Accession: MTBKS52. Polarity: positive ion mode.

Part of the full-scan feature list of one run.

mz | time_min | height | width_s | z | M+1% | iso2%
185.990 | 8.70 | 1.9e1 | 5 | - | - | -
241.895 | 8.71 | 2.2e1 | 4 | - | - | -
142.968 | 8.71 | 1.8e1 | 12 | - | - | -
146.994 | 8.71 | 5.1e0 | 4 | - | - | -
110.020 | 8.73 | 2.4e1 | 3 | - | - | -
243.892 | 8.73 | 7.1e0 | 3 | - | - | -
112.961 | 8.74 | 1.5e1 | 7 | - | - | -
201.015 | 8.74 | 3.8e1 | 11 | - | - | -
111.525 | 8.74 | 1.8e1 | 11 | - | - | -
186.963 | 8.75 | 3.4e1 | 5 | - | - | -
155.006 | 8.76 | 4.0e1 | 7 | - | - | -
107.072 | 8.76 | 5.1e0 | 4 | - | - | -
139.990 | 8.77 | 1.8e1 | 6 | - | - | -
101.018 | 8.77 | 4.1e0 | 3 | - | - | -
110.526 | 8.78 | 6.8e0 | 5 | - | - | -
159.976 | 8.81 | 1.2e1 | 4 | - | - | -
102.095 | 8.82 | 3.0e1 | 3 | - | - | -
149.956 | 8.82 | 9.1e0 | 6 | - | - | -
169.992 | 8.83 | 1.6e1 | 4 | - | - | -
186.967 | 8.84 | 3.7e1 | 7 | - | - | -
303.892 | 8.84 | 1.3e1 | 3 | - | - | -
258.903 | 8.84 | 9.1e0 | 3 | - | - | -
145.935 | 8.85 | 1.1e1 | 4 | - | - | -
112.521 | 8.85 | 7.8e0 | 7 | - | - | -
156.994 | 8.88 | 1.2e1 | 4 | - | - | -
165.991 | 8.88 | 7.1e0 | 6 | - | - | -
142.990 | 8.88 | 6.8e0 | 5 | - | - | -
142.968 | 8.90 | 9.2e0 | 6 | - | - | -
126.966 | 8.90 | 8.1e0 | 6 | - | - | -
199.021 | 8.90 | 5.1e0 | 4 | - | - | -
158.008 | 8.91 | 1.2e1 | 9 | - | - | -
137.995 | 8.93 | 5.1e0 | 4 | - | - | -
145.938 | 8.94 | 1.3e1 | 3 | - | - | -
141.001 | 8.95 | 6.1e0 | 5 | - | - | -
112.525 | 8.95 | 4.6e0 | 4 | - | - | -
185.998 | 8.96 | 1.1e1 | 4 | - | - | -
111.989 | 8.96 | 2.2e1 | 6 | - | - | -
102.092 | 8.96 | 1.6e1 | 10 | - | - | -
110.020 | 8.97 | 2.4e1 | 4 | - | - | -
147.967 | 8.97 | 4.1e0 | 6 | - | - | -
114.973 | 8.98 | 5.8e0 | 4 | - | - | -
102.031 | 8.99 | 7.1e0 | 4 | - | - | -
179.078 | 8.99 | 5.1e0 | 4 | - | - | -
366.062 | 9.00 | 9.1e0 | 4 | - | - | -
405.215 | 9.00 | 9.1e0 | 4 | - | - | -
404.217 | 9.01 | 4.1e1 | 7 | - | - | -
389.195 | 9.01 | 2.2e1 | 4 | 1 | 23 | -
410.171 | 9.01 | 1.6e1 | 3 | - | - | -
158.010 | 9.01 | 8.1e0 | 5 | - | - | -
466.229 | 9.01 | 4.4e1 | 3 | - | - | -
474.259 | 9.01 | 4.2e1 | 10 | - | - | -
115.973 | 9.01 | 2.4e1 | 6 | - | - | -
475.254 | 9.01 | 1.4e1 | 6 | - | - | -
101.080 | 9.01 | 6.1e0 | 4 | - | - | -
121.072 | 9.02 | 3.1e1 | 7 | - | - | -
486.115 | 9.02 | 1.8e1 | 3 | - | - | -
143.964 | 9.03 | 1.9e1 | 7 | - | - | -
425.146 | 9.03 | 1.5e1 | 4 | - | - | -
489.121 | 9.03 | 1.0e1 | 5 | - | - | -
117.969 | 9.04 | 1.1e1 | 7 | - | - | -
159.977 | 9.04 | 9.6e0 | 4 | - | - | -
433.249 | 9.05 | 2.6e1 | 19 | - | - | -
111.522 | 9.05 | 1.6e1 | 5 | - | - | -
142.963 | 9.05 | 1.1e1 | 6 | - | - | -
256.917 | 9.05 | 5.1e0 | 5 | - | - | -
466.239 | 9.06 | 2.8e1 | 2 | - | - | -
201.014 | 9.07 | 3.7e1 | 5 | - | - | -
410.176 | 9.07 | 2.5e1 | 6 | - | - | -
267.133 | 9.07 | 2.6e1 | 7 | - | - | -
303.884 | 9.07 | 9.1e0 | 3 | - | - | -
140.963 | 9.07 | 8.1e0 | 3 | - | - | -
167.990 | 9.07 | 5.1e0 | 7 | - | - | -
184.991 | 9.09 | 1.6e1 | 6 | - | - | -
258.892 | 9.09 | 1.2e1 | 3 | - | - | -
171.151 | 9.09 | 4.2e0 | 5 | - | - | -
186.964 | 9.10 | 4.0e1 | 4 | - | - | -
130.971 | 9.10 | 3.8e1 | 4 | - | - | -
117.965 | 9.11 | 9.1e0 | 3 | - | - | -
268.127 | 9.11 | 5.1e0 | 5 | - | - | -
100.014 | 9.11 | 5.1e0 | 4 | - | - | -
282.922 | 9.12 | 5.1e0 | 6 | - | - | -
258.897 | 9.12 | 9.6e0 | 3 | - | - | -
366.053 | 9.12 | 5.1e0 | 4 | - | - | -
491.120 | 9.12 | 5.1e0 | 3 | - | - | -
111.522 | 9.13 | 1.6e1 | 11 | - | - | -
147.075 | 9.14 | 7.1e0 | 5 | - | - | -
128.954 | 9.15 | 3.4e1 | 3 | - | - | -
419.234 | 9.15 | 2.7e1 | 5 | - | - | -
241.886 | 9.15 | 1.1e1 | 7 | - | - | -
155.004 | 9.16 | 3.3e1 | 4 | - | - | -
241.898 | 9.16 | 1.5e1 | 12 | - | - | -
149.028 | 9.16 | 8.6e0 | 10 | - | - | -
127.973 | 9.16 | 5.1e0 | 3 | - | - | -
171.996 | 9.17 | 1.3e1 | 4 | - | - | -
100.018 | 9.17 | 8.1e0 | 5 | - | - | -
410.174 | 9.18 | 1.1e1 | 5 | - | - | -
110.525 | 9.18 | 5.1e0 | 7 | - | - | -
467.243 | 9.18 | 1.2e1 | 7 | - | - | -
405.229 | 9.18 | 1.1e1 | 6 | - | - | -
143.968 | 9.20 | 1.7e1 | 5 | - | - | -
182.989 | 9.21 | 3.6e1 | 9 | - | - | -
155.001 | 9.21 | 3.4e1 | 4 | 1 | 18 | -
100.015 | 9.21 | 9.1e0 | 6 | - | - | -
425.136 | 9.22 | 1.1e1 | 4 | - | - | -
102.038 | 9.22 | 5.1e0 | 5 | - | - | -
130.969 | 9.23 | 3.8e1 | 5 | - | - | -
121.068 | 9.23 | 1.6e1 | 5 | - | - | -
113.021 | 9.23 | 9.1e0 | 6 | - | - | -
139.477 | 9.23 | 4.1e0 | 3 | - | - | -
105.071 | 9.24 | 3.3e1 | 9 | - | - | -
102.096 | 9.24 | 2.8e1 | 19 | - | - | -
419.242 | 9.25 | 2.3e1 | 4 | - | - | -
144.982 | 9.25 | 6.1e0 | 5 | - | - | -
142.973 | 9.26 | 1.4e1 | 4 | - | - | -
486.102 | 9.26 | 9.1e0 | 4 | - | - | -
475.259 | 9.27 | 8.1e0 | 3 | - | - | -
112.964 | 9.29 | 1.2e1 | 4 | - | - | -
113.017 | 9.29 | 1.1e1 | 3 | - | - | -
143.970 | 9.29 | 1.5e1 | 8 | - | - | -
142.994 | 9.29 | 7.0e0 | 5 | - | - | -
125.965 | 9.30 | 5.1e0 | 2 | - | - | -
139.992 | 9.31 | 3.0e1 | 20 | - | - | -
153.995 | 9.31 | 8.1e0 | 6 | - | - | -
101.014 | 9.31 | 5.1e0 | 6 | - | - | -
117.963 | 9.32 | 8.1e0 | 5 | - | - | -
408.823 | 9.32 | 5.1e0 | 4 | - | - | -
130.972 | 9.33 | 4.5e1 | 41 | - | - | -
186.968 | 9.33 | 3.4e1 | 6 | - | - | -
114.971 | 9.33 | 7.0e0 | 11 | - | - | -
157.002 | 9.33 | 6.1e0 | 3 | - | - | -
114.977 | 9.34 | 1.2e1 | 6 | - | - | -
110.522 | 9.34 | 8.1e0 | 5 | - | - | -
130.011 | 9.34 | 5.1e0 | 5 | - | - | -
107.074 | 9.34 | 7.1e0 | 3 | - | - | -
144.987 | 9.34 | 4.1e0 | 3 | - | - | -
201.016 | 9.35 | 3.3e1 | 10 | - | - | -
115.966 | 9.35 | 2.0e1 | 6 | - | - | -
184.992 | 9.35 | 1.3e1 | 5 | - | - | -
110.531 | 9.39 | 7.1e0 | 2 | - | - | -
100.513 | 9.40 | 3.3e1 | 13 | - | - | -
111.987 | 9.40 | 2.5e1 | 10 | - | - | -
111.525 | 9.41 | 1.7e1 | 9 | - | - | -
112.521 | 9.42 | 1.4e1 | 3 | - | - | -
114.019 | 9.42 | 5.1e0 | 5 | - | - | -
171.995 | 9.43 | 1.1e1 | 5 | - | - | -
155.002 | 9.45 | 4.1e1 | 5 | - | - | -
182.994 | 9.45 | 3.1e1 | 3 | - | - | -
139.990 | 9.45 | 2.8e1 | 12 | - | - | -
102.096 | 9.46 | 2.2e1 | 19 | - | - | -
110.519 | 9.46 | 5.1e0 | 3 | - | - | -
143.967 | 9.47 | 1.9e1 | 8 | - | - | -
156.972 | 9.47 | 8.9e0 | 5 | - | - | -
110.023 | 9.49 | 3.7e1 | 9 | - | - | -
140.962 | 9.49 | 5.1e0 | 5 | - | - | -
102.031 | 9.50 | 6.1e0 | 5 | - | - | -
148.973 | 9.51 | 4.8e0 | 5 | - | - | -
115.970 | 9.51 | 2.2e1 | 11 | - | - | -
258.893 | 9.51 | 7.1e0 | 6 | - | - | -
142.968 | 9.52 | 1.4e1 | 4 | - | - | -
107.073 | 9.53 | 6.5e0 | 3 | - | - | -
199.987 | 9.53 | 6.1e0 | 3 | - | - | -
201.012 | 9.54 | 3.6e1 | 4 | - | - | -
112.961 | 9.56 | 1.2e1 | 7 | - | - | -
110.526 | 9.56 | 4.1e0 | 5 | - | - | -
149.953 | 9.57 | 7.1e0 | 3 | - | - | -
256.911 | 9.57 | 5.1e0 | 3 | - | - | -
127.971 | 9.57 | 5.1e0 | 4 | - | - | -
144.991 | 9.57 | 4.6e0 | 5 | - | - | -
101.511 | 9.58 | 5.8e0 | 6 | - | - | -
185.989 | 9.59 | 1.5e1 | 4 | - | - | -
113.018 | 9.59 | 1.3e1 | 5 | - | - | -
137.993 | 9.59 | 4.9e0 | 5 | - | - | -
115.974 | 9.60 | 2.0e1 | 9 | - | - | -
117.959 | 9.60 | 1.2e1 | 8 | - | - | -
186.966 | 9.61 | 3.2e1 | 7 | - | - | -
100.512 | 9.61 | 2.9e1 | 13 | - | - | -
111.985 | 9.62 | 1.9e1 | 18 | - | - | -
112.521 | 9.62 | 1.2e1 | 18 | - | - | -
139.995 | 9.65 | 2.8e1 | 6 | - | - | -
242.894 | 9.67 | 7.1e0 | 5 | - | - | -
155.002 | 9.68 | 3.1e1 | 5 | - | - | -
113.019 | 9.68 | 1.1e1 | 5 | - | - | -
144.992 | 9.68 | 6.1e0 | 4 | - | - | -
115.970 | 9.70 | 2.1e1 | 9 | - | - | -
138.991 | 9.71 | 9.1e0 | 5 | - | - | -
102.130 | 9.71 | 5.1e0 | 3 | - | - | -
128.957 | 9.72 | 4.3e1 | 4 | - | - | -
182.987 | 9.72 | 3.8e1 | 12 | - | - | -
139.989 | 9.72 | 2.6e1 | 6 | - | - | -
111.525 | 9.72 | 2.1e1 | 9 | - | - | -
145.938 | 9.74 | 5.1e0 | 4 | - | - | -
143.961 | 9.76 | 2.1e1 | 7 | - | - | -
303.901 | 9.76 | 1.1e1 | 4 | - | - | -
275.216 | 9.77 | 9.1e0 | 7 | - | - | -
163.994 | 9.77 | 9.0e0 | 4 | - | - | -
127.965 | 9.77 | 5.1e0 | 5 | - | - | -
110.022 | 9.78 | 3.8e1 | 15 | - | - | -
169.981 | 9.78 | 1.4e1 | 6 | - | - | -
102.129 | 9.78 | 5.1e0 | 4 | - | - | -
155.004 | 9.78 | 3.5e1 | 9 | - | - | -
